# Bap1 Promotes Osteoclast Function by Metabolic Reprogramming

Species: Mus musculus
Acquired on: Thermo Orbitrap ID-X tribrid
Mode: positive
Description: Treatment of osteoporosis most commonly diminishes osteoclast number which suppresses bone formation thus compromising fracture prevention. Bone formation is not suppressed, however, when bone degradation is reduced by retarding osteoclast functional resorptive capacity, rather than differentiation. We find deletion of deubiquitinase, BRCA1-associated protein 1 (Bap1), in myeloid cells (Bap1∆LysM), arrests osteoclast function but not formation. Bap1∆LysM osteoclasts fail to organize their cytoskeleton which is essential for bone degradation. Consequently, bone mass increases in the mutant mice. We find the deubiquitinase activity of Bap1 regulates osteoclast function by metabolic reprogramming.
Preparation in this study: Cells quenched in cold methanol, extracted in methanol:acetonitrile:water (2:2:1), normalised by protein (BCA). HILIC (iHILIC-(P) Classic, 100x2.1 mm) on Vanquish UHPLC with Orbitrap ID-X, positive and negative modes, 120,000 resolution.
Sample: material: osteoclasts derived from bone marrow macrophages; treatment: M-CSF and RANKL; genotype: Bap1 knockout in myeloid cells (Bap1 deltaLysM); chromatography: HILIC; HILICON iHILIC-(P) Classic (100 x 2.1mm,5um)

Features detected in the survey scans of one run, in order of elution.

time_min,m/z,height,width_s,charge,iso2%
10.81,550.869,5.0e3,17,-,-
10.81,141.091,4.3e3,58,-,-
10.81,146.118,3.7e3,73,-,-
10.81,209.129,3.1e3,19,-,-
10.85,442.869,4.2e3,56,-,-
10.85,137.046,4.0e3,36,-,-
10.85,87.067,3.6e3,63,-,-
10.85,125.096,3.6e3,52,-,-
10.88,604.385,2.6e4,8,1,-
10.88,133.063,4.8e3,12,-,-
10.88,115.050,4.3e3,12,-,-
10.88,344.228,4.3e3,73,-,-
10.88,704.862,4.3e3,12,-,-
10.88,574.839,3.6e3,12,-,-
10.88,214.927,3.5e3,21,-,-
10.88,131.070,2.4e3,17,-,-
10.91,124.087,5.6e4,48,-,-
10.91,154.123,9.8e3,194,-,-
10.91,279.960,6.2e3,50,-,-
10.91,398.875,5.8e3,46,-,-
10.91,163.087,3.8e3,56,-,-
10.91,311.185,3.6e3,21,-,-
10.91,122.100,2.5e3,19,-,-
10.94,198.953,7.1e4,21,-,-
10.94,102.128,6.6e4,15,-,-
10.94,276.930,1.5e4,48,-,-
10.94,74.071,1.0e4,54,-,-
10.94,114.055,8.1e3,92,-,-
10.94,300.202,5.4e3,142,-,-
10.94,393.907,3.5e3,27,-,-
10.94,220.118,3.2e3,15,-,-
10.94,210.112,3.2e3,23,-,-
10.94,106.065,3.1e3,15,-,-
10.94,186.124,2.3e3,19,-,-
10.97,132.077,3.0e4,8,-,-
10.97,418.869,7.4e3,42,-,-
10.97,137.065,4.1e3,42,-,-
10.97,127.061,3.4e3,25,-,-
10.97,261.949,3.2e3,69,-,-
11.01,146.980,1.6e5,21,-,-
11.01,302.976,4.9e3,136,-,-
11.01,302.927,4.3e3,46,-,-
11.01,594.833,4.0e3,38,-,-
11.01,636.801,3.1e3,13,-,-
11.01,177.102,2.5e3,13,-,-
11.04,141.114,1.4e4,6,-,-
11.04,104.082,6.3e3,13,-,-
11.04,482.862,5.7e3,35,-,-
11.04,412.873,5.7e3,63,-,-
11.04,382.903,4.7e3,46,-,-
11.04,618.790,4.0e3,38,-,-
11.04,410.041,4.0e3,33,-,-
11.04,456.853,3.5e3,21,-,-
11.04,76.076,3.4e3,15,-,-
11.04,134.096,2.7e3,10,-,-
11.04,241.965,2.6e3,15,-,-
11.04,197.117,2.3e3,21,-,-
11.04,125.060,2.2e3,23,-,-
11.07,88.112,3.9e4,17,-,-
11.07,133.063,4.7e3,23,-,-
11.07,434.892,4.6e3,10,-,-
11.07,220.133,3.3e3,63,-,-
11.10,417.866,1.3e4,12,-,-
11.10,112.076,7.0e3,92,-,-
11.10,283.175,5.2e3,38,-,-
11.10,153.066,4.7e3,63,-,-
11.10,89.035,4.2e3,42,-,-
11.10,140.071,3.6e3,83,-,-
11.10,187.108,3.1e3,25,-,-
11.10,171.102,3.0e3,15,-,-
11.10,297.242,2.6e3,29,-,-
11.10,95.049,2.1e3,17,-,-
11.13,202.924,7.7e3,27,-,-
11.13,126.077,6.8e3,27,-,-
11.13,338.342,5.0e3,35,-,-
11.13,138.055,4.2e3,69,-,-
11.13,101.107,3.9e3,54,-,-
11.13,184.133,3.9e3,56,-,-
11.13,171.121,3.5e3,67,-,-
11.13,144.102,3.4e3,21,-,-
11.13,255.159,3.3e3,29,-,-
11.13,180.102,3.2e3,52,-,-
11.13,278.211,3.2e3,54,-,-
11.13,498.822,3.1e3,15,-,-
11.13,183.113,2.5e3,21,-,-
11.13,126.103,2.4e3,27,-,-
11.17,102.128,6.4e4,8,-,-
11.17,111.080,6.1e3,15,-,-
11.17,434.855,5.7e3,50,-,-
11.17,161.096,3.9e3,44,-,-
11.17,239.164,3.3e3,35,-,-
11.17,354.940,3.2e3,56,-,-
11.20,105.954,4.8e3,40,-,-
11.20,658.826,4.0e3,36,-,-
11.20,209.154,3.5e3,19,-,-
11.23,155.118,4.0e3,115,-,-
11.23,158.081,3.8e3,71,-,-
11.23,291.272,3.6e3,44,-,-
11.23,537.812,3.5e3,23,-,-
11.23,704.863,3.3e3,12,-,-
11.23,277.926,3.1e3,21,-,-
11.23,172.133,2.8e3,31,-,-
11.23,193.108,2.5e3,12,-,-
11.26,420.857,4.7e3,44,-,-
11.26,150.077,4.7e3,67,-,-
11.26,142.035,4.2e3,42,-,-
11.26,113.035,3.3e3,44,-,-
11.26,436.869,3.2e3,15,-,-
11.26,427.378,2.4e3,23,-,-
11.29,198.953,7.4e4,13,-,-
11.29,165.051,1.4e4,163,-,-
11.29,188.070,6.4e3,33,-,-
11.29,121.076,6.1e3,21,-,-
11.29,168.065,4.6e3,48,-,-
11.29,183.061,4.1e3,56,-,-
11.29,89.060,3.5e3,17,-,-
11.29,260.915,3.5e3,38,-,-
11.29,139.123,3.4e3,42,-,-
11.29,198.185,3.2e3,19,-,-
11.29,596.821,3.1e3,29,-,-
11.33,136.062,5.9e4,40,-,-
11.33,596.809,8.0e3,48,-,-
11.33,150.066,3.8e3,21,-,-
11.33,147.076,3.7e3,27,-,-
11.33,195.138,3.7e3,58,-,-
11.33,275.988,3.6e3,17,-,-
11.33,124.041,3.5e3,27,-,-
11.33,147.055,3.3e3,27,-,-
11.33,72.044,3.1e3,21,-,-
11.36,102.128,5.9e4,34,-,-
11.36,171.113,5.7e4,25,-,-
11.36,298.912,1.4e4,50,-,-
11.36,224.950,4.6e3,38,-,-
11.36,119.060,4.6e3,25,-,-
11.36,574.839,3.3e3,21,-,-
11.36,168.102,3.2e3,44,-,-
11.36,155.107,3.2e3,38,-,-
11.36,616.814,3.0e3,13,-,-
11.36,123.117,2.7e3,21,-,-
11.39,396.899,4.5e4,50,-,-
11.39,128.954,3.7e4,27,-,-
11.39,276.196,1.5e4,77,1,-
11.39,108.081,5.3e3,128,-,-
11.39,770.808,4.4e3,19,-,-
11.39,269.211,4.2e3,42,-,-
11.39,87.044,3.5e3,48,-,-
11.39,134.118,2.9e3,23,-,-
11.39,193.144,2.6e3,17,-,-
11.39,175.071,2.3e3,17,-,-
11.42,572.863,1.6e4,50,-,-
11.42,113.107,6.5e3,46,-,-
11.42,514.858,6.2e3,8,-,-
11.42,112.039,3.6e3,21,-,-
11.42,113.060,3.6e3,42,-,-
11.42,440.851,3.4e3,36,-,-
11.42,100.077,2.5e3,19,-,-
11.42,99.057,2.5e3,19,-,-
11.42,145.979,2.4e3,23,-,-
11.42,165.091,2.0e3,13,-,-
11.45,74.096,3.3e4,20,-,-
11.45,259.966,1.8e4,102,-,-
11.45,258.891,8.7e3,29,-,-
11.45,236.909,8.0e3,50,-,-
11.45,280.902,6.4e3,44,-,-
11.45,478.848,5.8e3,44,-,-
11.45,324.909,4.7e3,44,-,-
11.45,301.942,4.0e3,17,-,-
11.45,101.060,3.8e3,46,-,-
11.45,405.200,3.6e3,46,-,-
11.45,227.128,3.5e3,17,-,-
11.45,680.765,3.5e3,10,-,-
11.45,99.044,3.4e3,23,-,-
11.45,106.086,3.4e3,40,-,-
11.45,140.107,3.1e3,25,-,-
11.45,137.046,2.5e3,13,-,-
11.48,418.881,3.9e4,21,-,-
11.48,127.073,2.7e4,34,-,-
11.48,594.845,1.4e4,44,-,-
11.48,277.977,1.0e4,98,-,-
11.48,169.097,5.2e3,73,-,-
11.48,456.837,4.1e3,13,-,-
11.48,181.122,4.0e3,10,-,-
11.48,153.077,3.9e3,67,-,-
11.48,135.055,3.9e3,33,-,-
11.48,115.050,3.6e3,27,-,-
11.48,179.093,3.5e3,10,-,-
11.48,154.097,3.3e3,52,-,-
11.48,119.086,3.2e3,23,-,-
11.48,186.124,2.9e3,13,-,-
11.48,215.147,2.6e3,40,-,-
11.52,146.980,1.6e5,31,-,-
11.52,124.087,4.6e4,18,-,-
11.52,440.863,2.8e4,17,-,-
11.52,462.845,2.2e4,10,-,-
11.52,75.055,1.5e4,38,-,-
11.52,235.966,1.4e4,102,-,-
11.52,280.873,1.0e4,11,-,-
11.52,320.894,9.2e3,27,-,-
11.52,616.827,8.6e3,19,-,-
11.52,638.809,7.8e3,10,-,-
